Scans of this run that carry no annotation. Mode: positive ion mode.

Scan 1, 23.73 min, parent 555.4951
546.887 : 753
544.061 : 539
538.551 : 10000
537.369 : 2170
519.404 : 528
510.441 : 600
499.313 : 5889
497.522 : 731
327.232 : 907
278.189 : 1956

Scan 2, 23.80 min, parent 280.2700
263.898 : 467
263.209 : 10000
262.244 : 2191
245.184 : 3909
244.208 : 808

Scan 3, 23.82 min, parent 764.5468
431.240 : 1799
375.176 : 10000
319.113 : 2316
283.267 : 407
261.222 : 312

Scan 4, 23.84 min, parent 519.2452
460.256 : 10000
459.254 : 3748
433.159 : 967
403.111 : 759
377.095 : 1221
279.117 : 507
167.012 : 1902
146.984 : 1030
105.111 : 939
104.108 : 6001

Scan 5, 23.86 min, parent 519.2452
502.335 : 3887
501.206 : 9722
488.303 : 2188
487.305 : 1548
463.114 : 10000
460.336 : 8872
459.282 : 7422
433.201 : 3022
397.282 : 1652
335.204 : 2102

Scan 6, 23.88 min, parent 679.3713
670.024 : 2871
663.212 : 2654
662.436 : 10000
661.501 : 4883
645.702 : 1462
623.500 : 1912
621.570 : 2947
619.488 : 2539
385.350 : 1738
228.240 : 1525

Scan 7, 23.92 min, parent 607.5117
598.830 : 2749
590.501 : 2991
589.513 : 7256
551.352 : 10000
550.486 : 1198
547.469 : 1199
495.330 : 1274
337.249 : 2634
336.198 : 2590
335.252 : 1331

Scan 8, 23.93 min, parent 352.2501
335.299 : 10000
334.310 : 3530
317.374 : 1170
306.271 : 1281
210.095 : 928
194.094 : 1292
193.059 : 760
165.096 : 754

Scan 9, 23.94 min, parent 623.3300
623.324 : 10000
435.165 : 3745
434.162 : 7427
433.159 : 4431
378.099 : 1304
377.095 : 1006
321.032 : 640
245.000 : 2115
148.122 : 1262
147.118 : 2332

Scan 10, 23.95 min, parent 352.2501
335.280 : 10000
334.331 : 3618
317.301 : 1111
306.293 : 1073
210.008 : 897
194.153 : 1613
193.090 : 698
165.071 : 916

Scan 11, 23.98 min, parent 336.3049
319.342 : 10000
318.257 : 5425
301.322 : 1606
300.288 : 523
295.238 : 485
294.288 : 482
280.090 : 1334
263.277 : 494
223.179 : 570
206.139 : 872

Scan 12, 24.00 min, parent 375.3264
319.113 : 10000
263.050 : 4060

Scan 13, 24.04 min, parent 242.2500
225.169 : 2568
210.215 : 10000
207.164 : 905
206.077 : 1498
192.171 : 1921
188.101 : 2284
182.202 : 1830
175.078 : 934
130.090 : 1783
119.158 : 953

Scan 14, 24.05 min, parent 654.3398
627.814 : 328
598.224 : 778
431.865 : 338
409.038 : 335
374.749 : 378
259.172 : 1313
186.079 : 671
185.079 : 2358
184.075 : 10000
148.823 : 341

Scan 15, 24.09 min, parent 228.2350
211.217 : 8184
210.095 : 10000
200.153 : 5342
193.197 : 6846
186.177 : 4385
175.186 : 7983
158.036 : 3345
129.154 : 3472
102.131 : 7627
83.963 : 1731

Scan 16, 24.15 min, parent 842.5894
825.906 : 3047
824.913 : 8147
807.445 : 2212
787.517 : 10000
713.392 : 2312
657.165 : 2201
551.614 : 2007
523.465 : 3898
495.416 : 2374
311.280 : 2521

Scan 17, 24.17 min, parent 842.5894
825.238 : 6221
824.280 : 2747
822.991 : 1302
787.293 : 10000
713.351 : 1614
656.371 : 1541
602.887 : 1317
581.847 : 1438
523.479 : 2871
311.304 : 2111

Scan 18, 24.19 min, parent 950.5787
932.995 : 10000
914.766 : 2026
869.812 : 2913
865.379 : 2114
858.229 : 2356
836.251 : 2928
818.694 : 3463
788.555 : 2267
621.369 : 2654
620.199 : 2808

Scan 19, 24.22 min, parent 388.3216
379.278 : 1904
372.361 : 3489
371.307 : 10000
370.384 : 7891
350.357 : 1855
333.163 : 1348
331.112 : 1401
265.123 : 2228
241.246 : 1746
159.119 : 2233

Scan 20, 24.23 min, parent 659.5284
647.622 : 1475
642.271 : 4906
641.346 : 2211
624.426 : 1230
603.328 : 1449
531.111 : 1045
187.965 : 3670
172.065 : 10000
155.082 : 1550
135.047 : 1676

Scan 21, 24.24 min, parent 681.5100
670.238 : 1642
664.234 : 5859
663.093 : 2554
650.215 : 1748
625.608 : 4912
623.481 : 2279
622.346 : 3972
621.358 : 2140
525.576 : 2209
195.080 : 10000

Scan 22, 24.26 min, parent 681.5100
673.300 : 5497
670.447 : 3476
664.282 : 3841
663.323 : 7739
653.485 : 3397
645.472 : 4594
625.443 : 4987
622.456 : 7777
621.404 : 3191
194.989 : 10000

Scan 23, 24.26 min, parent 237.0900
237.086 : 1576
195.038 : 10000
152.991 : 343
134.980 : 1180
116.969 : 7280

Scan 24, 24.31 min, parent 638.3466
582.253 : 10000
581.249 : 1447
526.189 : 2798
525.186 : 944
394.093 : 619
393.091 : 849

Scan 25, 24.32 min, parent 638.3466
621.262 : 1879
583.229 : 3120
582.266 : 10000
581.252 : 1392
526.257 : 315

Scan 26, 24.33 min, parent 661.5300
644.364 : 7664
643.471 : 8969
606.298 : 7384
605.263 : 9446
502.469 : 5251
189.097 : 5379
188.116 : 8059
173.168 : 6235
172.137 : 9905
155.016 : 10000

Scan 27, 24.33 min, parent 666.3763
621.317 : 10000
565.254 : 707
509.191 : 5220
453.128 : 2208
433.159 : 2469
335.181 : 833
279.117 : 2115
271.209 : 1158
223.054 : 1624
215.145 : 654

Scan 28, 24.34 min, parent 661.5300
644.473 : 6097
643.363 : 7208
642.406 : 2768
626.443 : 3250
606.355 : 2918
605.277 : 4530
188.033 : 4995
173.138 : 5171
172.045 : 10000
154.959 : 4566

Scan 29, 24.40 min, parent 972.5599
937.572 : 1388
935.859 : 824
928.668 : 1581
909.545 : 844
860.143 : 1217
738.447 : 908
688.783 : 825
643.442 : 10000
507.302 : 588
352.304 : 4214

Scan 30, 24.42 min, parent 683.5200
674.423 : 1085
666.572 : 1815
665.602 : 1884
638.315 : 10000
635.140 : 1248
626.316 : 738
625.312 : 1643
429.146 : 7544
355.045 : 784
280.215 : 777

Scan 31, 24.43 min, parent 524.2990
515.711 : 462
507.405 : 2362
506.479 : 2448
505.823 : 939
489.358 : 571
474.416 : 564
469.133 : 10000
468.358 : 773
194.972 : 4712
184.150 : 504

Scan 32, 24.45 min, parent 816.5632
799.598 : 10000
781.576 : 3584
756.653 : 3618
644.943 : 1953
573.554 : 3326
559.508 : 2982
547.560 : 3396
519.396 : 2638
487.343 : 3205
195.064 : 2691

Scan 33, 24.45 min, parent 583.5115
527.201 : 4270
471.138 : 1692
353.191 : 2003
297.128 : 10000
241.065 : 4316
175.018 : 498
165.033 : 2457
147.118 : 316
143.087 : 302

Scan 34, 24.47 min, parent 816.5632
799.414 : 6390
798.492 : 10000
781.805 : 3942
780.267 : 2896
588.666 : 3671
573.764 : 4840
559.631 : 4086
545.481 : 3358
519.578 : 5764
195.108 : 7725

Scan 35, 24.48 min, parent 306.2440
289.234 : 3623
288.356 : 10000
287.738 : 1871
278.223 : 964
271.203 : 1187
268.307 : 856
260.320 : 892
246.248 : 1177
164.141 : 723
151.136 : 731

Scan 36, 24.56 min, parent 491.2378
475.245 : 594
474.407 : 6104
473.443 : 10000
456.426 : 3389
449.295 : 593
445.444 : 626
438.508 : 957
435.256 : 5161
433.291 : 762
403.392 : 599

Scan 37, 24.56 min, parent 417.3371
361.101 : 2998
305.037 : 1069
284.269 : 1978
283.266 : 549
229.005 : 2627
165.033 : 3551
147.119 : 1061
147.022 : 2824
146.074 : 1065
117.011 : 10000

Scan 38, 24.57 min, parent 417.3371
400.418 : 848
399.326 : 5723
387.149 : 1680
372.332 : 599
361.066 : 10000
305.125 : 1252
284.246 : 1111
283.278 : 693
165.002 : 620
88.077 : 1205

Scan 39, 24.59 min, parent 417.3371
400.437 : 1243
399.342 : 3596
387.219 : 1102
372.287 : 590
361.040 : 10000
305.070 : 1124
284.267 : 605
165.083 : 552
146.996 : 646
88.116 : 1051

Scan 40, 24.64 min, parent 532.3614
532.361 : 819
487.303 : 4448
431.240 : 10000
375.176 : 9707
319.114 : 301

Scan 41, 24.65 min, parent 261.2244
243.141 : 10000
233.287 : 528
177.090 : 620
173.084 : 563
163.082 : 1528
161.170 : 609
149.095 : 1094
147.042 : 530
135.089 : 761
121.146 : 506

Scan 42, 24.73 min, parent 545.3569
528.434 : 5776
527.328 : 6245
526.721 : 2438
489.264 : 3369
486.373 : 10000
485.267 : 1495
482.566 : 3518
473.290 : 1240
445.403 : 1379
317.097 : 1648

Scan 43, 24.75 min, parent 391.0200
391.015 : 10000
361.004 : 1909
324.967 : 551
306.957 : 230
245.000 : 1180
165.033 : 647
147.022 : 1937
117.011 : 5054

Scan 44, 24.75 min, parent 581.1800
551.169 : 621
525.185 : 1692
469.123 : 518
435.165 : 483
393.090 : 1170
337.027 : 936
119.015 : 960
118.015 : 2477
117.011 : 10000

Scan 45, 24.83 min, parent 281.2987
264.229 : 9429
263.227 : 10000
249.235 : 1937
246.307 : 2949
245.306 : 2194
235.250 : 1643
225.207 : 1353
221.200 : 1057
193.230 : 1058
137.120 : 1023

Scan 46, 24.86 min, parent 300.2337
300.233 : 1965
283.254 : 5552
282.236 : 10000
281.210 : 2932
268.231 : 970
244.306 : 793
228.199 : 1104
225.163 : 685
198.127 : 989
132.016 : 1360

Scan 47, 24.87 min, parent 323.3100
306.199 : 1118
305.344 : 10000
291.257 : 745
287.281 : 1361
282.122 : 1263
279.280 : 679
278.328 : 5034
263.208 : 756
221.266 : 1000
199.019 : 552

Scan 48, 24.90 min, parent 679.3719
668.268 : 2364
662.591 : 10000
661.579 : 5330
649.264 : 2444
622.949 : 2176
621.470 : 2270
453.856 : 2155
292.299 : 1833
220.225 : 3266
194.156 : 2604

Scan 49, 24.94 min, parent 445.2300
429.164 : 2148
427.351 : 1147
389.280 : 506
337.169 : 2957
281.154 : 841
238.999 : 10000
225.010 : 3274
175.048 : 981
154.951 : 544
109.100 : 738

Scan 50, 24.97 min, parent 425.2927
408.349 : 6824
407.344 : 10000
406.457 : 742
397.317 : 842
389.322 : 1219
380.415 : 620
379.322 : 1115
369.292 : 1357
353.428 : 1201
322.359 : 590

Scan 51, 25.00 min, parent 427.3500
409.337 : 411
371.124 : 984
355.288 : 4441
337.278 : 2834
301.241 : 10000
283.230 : 3802
265.220 : 1138
237.224 : 1323
219.213 : 899
109.103 : 455

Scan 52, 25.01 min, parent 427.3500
409.292 : 4736
355.265 : 10000
337.255 : 1060
283.175 : 833

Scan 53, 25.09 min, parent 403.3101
386.319 : 1517
385.386 : 10000
367.391 : 637
358.436 : 1216
357.318 : 770
347.241 : 1865
343.360 : 1218
329.165 : 610
277.276 : 568
259.230 : 536

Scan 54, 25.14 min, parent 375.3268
319.113 : 10000
263.050 : 4128

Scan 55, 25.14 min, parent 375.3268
357.260 : 483
319.126 : 10000
263.112 : 402
217.169 : 432
216.161 : 626
188.122 : 1737
172.140 : 1677
155.071 : 663
142.080 : 504
135.036 : 425

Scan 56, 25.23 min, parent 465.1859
447.340 : 301
409.109 : 3176
258.967 : 10000
213.019 : 2605

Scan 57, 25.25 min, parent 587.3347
570.470 : 2257
569.526 : 10000
531.199 : 3530
529.384 : 5449
524.360 : 1494
500.349 : 1099
480.974 : 2991
341.395 : 9360
340.378 : 9780
339.392 : 4619

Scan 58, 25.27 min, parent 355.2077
355.207 : 10000
301.240 : 338
285.013 : 1109
269.133 : 329
225.070 : 313
215.085 : 6211
167.049 : 317
159.022 : 6445
149.038 : 664
147.118 : 376

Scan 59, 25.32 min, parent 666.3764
621.317 : 10000
565.254 : 1602
509.191 : 4004
453.128 : 622
433.159 : 432
335.181 : 1090
279.117 : 928
271.209 : 725
223.055 : 306

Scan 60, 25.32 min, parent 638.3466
582.252 : 10000
581.249 : 1318
526.189 : 2512
525.186 : 884
394.094 : 704
393.090 : 773
337.027 : 327

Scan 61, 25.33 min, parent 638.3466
621.426 : 1753
583.298 : 358
582.264 : 10000
581.272 : 1360
526.226 : 322

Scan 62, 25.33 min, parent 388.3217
388.316 : 6839
371.299 : 2721
358.956 : 1997
332.139 : 10000
312.090 : 3092
242.093 : 2092
136.900 : 1968
134.139 : 2141
119.087 : 7631
94.902 : 1942

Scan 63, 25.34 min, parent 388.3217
388.321 : 2258
372.090 : 1031
371.247 : 10000
370.297 : 4309
353.261 : 821
343.367 : 1354
332.209 : 6650
331.234 : 1912
325.286 : 1354
282.991 : 1100

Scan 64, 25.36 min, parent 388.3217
379.742 : 1170
371.279 : 10000
370.241 : 2837
360.226 : 763
358.211 : 698
347.278 : 612
343.273 : 1935
332.169 : 4031
328.260 : 690
325.325 : 752

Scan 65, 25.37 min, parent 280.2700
263.188 : 10000
262.199 : 2734
245.172 : 4492
244.202 : 716
206.127 : 372
164.173 : 334

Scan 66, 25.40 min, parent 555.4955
555.495 : 10000
538.468 : 2817
521.441 : 2798
520.458 : 458
503.431 : 361
499.245 : 902
443.183 : 186
409.349 : 127
395.338 : 147
133.088 : 131

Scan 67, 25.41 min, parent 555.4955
555.500 : 3091
538.476 : 10000
537.347 : 1125
521.488 : 2136
520.443 : 1493
503.478 : 437
499.243 : 2469
278.226 : 343

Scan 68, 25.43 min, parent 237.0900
237.087 : 600
195.038 : 8989
152.991 : 395
134.980 : 1367
116.969 : 10000

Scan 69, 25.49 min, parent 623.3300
567.308 : 10000
566.305 : 2707
511.244 : 3896
510.232 : 2526
435.156 : 1521
434.183 : 3621
433.204 : 2077
417.166 : 6799
361.109 : 1131
336.224 : 1368

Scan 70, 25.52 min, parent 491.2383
491.238 : 6680
435.174 : 10000
379.111 : 643
271.149 : 3384
215.086 : 345
165.033 : 523

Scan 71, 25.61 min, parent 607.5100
599.013 : 10000
598.336 : 931
590.495 : 5332
589.576 : 1196
551.340 : 1434
415.807 : 479
291.145 : 582
270.756 : 849
233.032 : 994
175.065 : 794

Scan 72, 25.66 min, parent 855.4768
614.196 : 4092
508.153 : 10000
452.090 : 388
402.110 : 1788
273.092 : 9888
219.177 : 2371
163.113 : 4724
144.082 : 411
107.050 : 2010

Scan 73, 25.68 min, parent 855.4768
726.283 : 10000
725.112 : 587
670.256 : 7690
669.402 : 671
614.165 : 1908

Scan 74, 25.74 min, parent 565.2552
547.289 : 431
509.227 : 10000
453.148 : 875
335.242 : 1606
309.369 : 895
279.183 : 559
271.191 : 1124
215.215 : 306

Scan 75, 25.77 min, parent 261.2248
243.912 : 478
243.190 : 10000
187.120 : 626
177.100 : 737
173.083 : 619
163.083 : 1661
161.085 : 583
149.053 : 1185
147.055 : 593
135.106 : 663

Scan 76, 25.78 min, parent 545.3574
533.439 : 1811
527.094 : 10000
489.221 : 2167
486.273 : 2706
375.161 : 2290
168.076 : 1736
117.963 : 1865
114.897 : 1618
104.108 : 3102
97.940 : 1548

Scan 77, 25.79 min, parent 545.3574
528.325 : 4407
527.211 : 10000
500.437 : 698
489.215 : 3564
486.415 : 1475
485.384 : 712
482.459 : 515
468.274 : 521
429.344 : 592
424.215 : 479

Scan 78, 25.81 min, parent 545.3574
536.537 : 1548
528.277 : 4727
527.186 : 10000
510.488 : 930
500.285 : 1677
489.102 : 5215
486.329 : 1730
485.053 : 611
482.459 : 1121
473.315 : 817

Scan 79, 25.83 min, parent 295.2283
278.178 : 2561
277.215 : 10000
263.274 : 1687
259.277 : 1456
253.083 : 724
249.216 : 965
239.146 : 1187
235.106 : 682
221.191 : 970
211.233 : 886

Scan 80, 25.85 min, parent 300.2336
283.195 : 7051
282.305 : 10000
268.256 : 1742
265.319 : 658
257.211 : 517
242.280 : 522
226.286 : 663
225.254 : 461
217.259 : 546
137.096 : 475

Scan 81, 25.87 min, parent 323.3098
306.141 : 693
305.305 : 10000
295.276 : 704
287.311 : 3833
282.264 : 867
278.299 : 8018
277.349 : 1045
267.225 : 1335
249.229 : 992
177.222 : 829

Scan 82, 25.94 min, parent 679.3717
662.110 : 10000
647.464 : 7853
646.112 : 3786
624.810 : 2356
623.352 : 3504
621.382 : 4769
548.007 : 1849
547.084 : 3598
505.469 : 1962
291.195 : 1955

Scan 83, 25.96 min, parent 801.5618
784.630 : 1572
784.002 : 1324
728.458 : 678
560.245 : 308
219.127 : 10000
203.040 : 618

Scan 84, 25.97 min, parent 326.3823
309.272 : 10000
308.277 : 7588
291.246 : 4045
273.235 : 952
250.967 : 3401
207.154 : 471
199.200 : 429
197.237 : 414
179.200 : 504
165.152 : 453

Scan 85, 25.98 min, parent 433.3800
416.366 : 10000
415.390 : 620
399.326 : 596
398.369 : 3481
381.355 : 527
377.083 : 2053
321.016 : 806
279.102 : 547
171.143 : 4048
154.087 : 1552

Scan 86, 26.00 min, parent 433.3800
416.390 : 10000
415.476 : 767
399.322 : 683
398.375 : 2937
381.300 : 534
377.051 : 2076
321.008 : 732
279.109 : 565
171.105 : 3772
154.072 : 1682

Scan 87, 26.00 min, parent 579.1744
579.174 : 3889
549.162 : 877
523.111 : 847
391.015 : 3201
327.043 : 661
309.032 : 546
279.117 : 771
279.022 : 559
147.118 : 1388
117.011 : 10000

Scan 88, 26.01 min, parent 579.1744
549.186 : 10000
523.136 : 2585
467.060 : 793
433.146 : 922
390.996 : 1288
335.132 : 619
279.140 : 453

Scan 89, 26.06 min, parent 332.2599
332.263 : 1154
302.249 : 10000

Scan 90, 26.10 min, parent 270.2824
253.163 : 820
252.181 : 3914
238.293 : 2852
237.269 : 564
234.189 : 1099
228.141 : 545
214.201 : 1339
213.180 : 1027
158.824 : 410
158.122 : 10000

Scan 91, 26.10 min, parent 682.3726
637.312 : 1591
581.249 : 10000
525.186 : 3450
461.080 : 310
393.091 : 1838
337.026 : 584
246.132 : 457
245.127 : 1256
147.117 : 400

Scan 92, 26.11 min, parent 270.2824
270.284 : 402
253.142 : 770
252.249 : 2418
238.252 : 2360
237.236 : 513
234.214 : 781
220.205 : 362
214.167 : 1176
213.048 : 752
158.100 : 10000

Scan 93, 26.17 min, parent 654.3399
637.371 : 10000
636.729 : 670
598.309 : 2710
597.348 : 1281

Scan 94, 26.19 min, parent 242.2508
233.818 : 2766
224.242 : 10000
210.204 : 2500
200.235 : 5845
189.199 : 1393
188.212 : 977
158.160 : 1934
144.135 : 2417
135.045 : 1288
88.053 : 6387

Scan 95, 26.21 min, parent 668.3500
623.324 : 10000
622.323 : 1357
612.260 : 1218
511.197 : 3704
510.194 : 2590
455.135 : 1300
434.161 : 1434
179.108 : 1471
166.096 : 2766
165.093 : 6270

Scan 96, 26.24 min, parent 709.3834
691.443 : 1746
668.353 : 2230
664.551 : 10000
663.604 : 539
653.343 : 1520
651.574 : 795
649.400 : 656
622.393 : 3345
621.404 : 2147
311.334 : 485

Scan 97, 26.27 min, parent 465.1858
409.089 : 3081
258.994 : 10000
212.992 : 2325

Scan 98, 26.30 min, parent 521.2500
521.248 : 10000
465.185 : 8164
409.123 : 261
271.149 : 863
195.044 : 4570
184.075 : 266

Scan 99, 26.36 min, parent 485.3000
467.361 : 909
429.230 : 580
351.162 : 3401
335.212 : 729
333.140 : 1663
243.139 : 464
187.076 : 549
169.021 : 1260
147.072 : 1049
133.060 : 10000

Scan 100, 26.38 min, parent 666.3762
621.317 : 10000
565.254 : 1649
509.191 : 3870
453.127 : 674
433.159 : 447
335.181 : 1113
279.117 : 934
271.209 : 577

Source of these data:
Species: Mus musculus
Instrument: LTQ Orbitrap Velos
Preparation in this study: Lipid extraction from about 2x10^5 dendritic cells; LC-MS in positive ion mode on an LTQ Orbitrap Velos.
Time: 24 h
Material: dendritic cells
Treatment: mock inoculum
Method: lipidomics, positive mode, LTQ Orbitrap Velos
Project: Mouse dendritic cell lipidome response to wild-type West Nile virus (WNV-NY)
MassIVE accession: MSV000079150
